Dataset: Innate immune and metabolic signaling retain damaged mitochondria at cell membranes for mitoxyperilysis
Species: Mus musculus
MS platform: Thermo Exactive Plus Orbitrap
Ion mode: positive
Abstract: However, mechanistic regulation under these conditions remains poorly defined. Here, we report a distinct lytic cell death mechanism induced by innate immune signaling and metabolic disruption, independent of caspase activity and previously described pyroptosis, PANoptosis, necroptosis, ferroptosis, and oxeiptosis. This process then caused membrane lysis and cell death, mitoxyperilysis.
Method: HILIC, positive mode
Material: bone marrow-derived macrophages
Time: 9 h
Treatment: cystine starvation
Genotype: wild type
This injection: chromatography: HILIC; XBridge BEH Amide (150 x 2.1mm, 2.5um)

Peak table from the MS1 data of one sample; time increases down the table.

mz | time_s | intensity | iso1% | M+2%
338.2789 | 711 | 1.8e6 | - | -
281.2213 | 711 | 1.3e6 | - | -
587.3538 | 711 | 1.1e6 | 28 | -
183.1489 | 711 | 1.0e6 | - | -
137.0873 | 711 | 6.0e5 | - | -
205.1542 | 711 | 5.3e5 | - | -
358.2687 | 711 | 4.6e5 | - | -
362.7575 | 711 | 4.6e5 | - | -
90.0629 | 711 | 4.5e5 | - | -
297.2888 | 711 | 4.3e5 | - | -
272.0994 | 711 | 4.1e5 | - | -
259.2048 | 711 | 2.6e5 | - | -
335.1353 | 711 | 2.3e5 | - | -
245.0760 | 713 | 2.2e6 | 10 | -
226.1795 | 713 | 1.8e6 | - | -
585.3382 | 713 | 7.7e5 | - | -
273.0832 | 713 | 6.6e5 | - | -
190.1586 | 713 | 4.5e5 | - | -
205.0637 | 713 | 3.7e5 | - | -
137.0285 | 713 | 3.0e5 | - | -
179.1063 | 713 | 2.7e5 | - | -
119.0350 | 716 | 6.6e5 | - | -
456.1244 | 716 | 6.4e5 | - | -
555.2909 | 716 | 4.8e5 | - | -
504.3468 | 716 | 2.5e5 | - | -
111.0551 | 716 | 2.2e5 | - | -
137.0881 | 718 | 6.0e5 | - | -
420.3176 | 718 | 5.2e5 | - | -
195.0985 | 721 | 2.3e6 | 6 | -
210.1345 | 721 | 2.1e6 | 12 | -
106.0861 | 721 | 9.2e5 | - | -
110.0347 | 721 | 4.0e5 | - | -
157.0129 | 721 | 3.7e5 | - | -
237.1339 | 721 | 3.6e5 | - | -
75.0933 | 721 | 3.5e5 | - | -
318.2988 | 721 | 3.0e5 | - | -
117.1101 | 721 | 2.8e5 | - | -
153.1464 | 721 | 2.6e5 | - | -
146.0809 | 721 | 2.2e5 | - | -
295.0651 | 723 | 3.0e6 | - | -
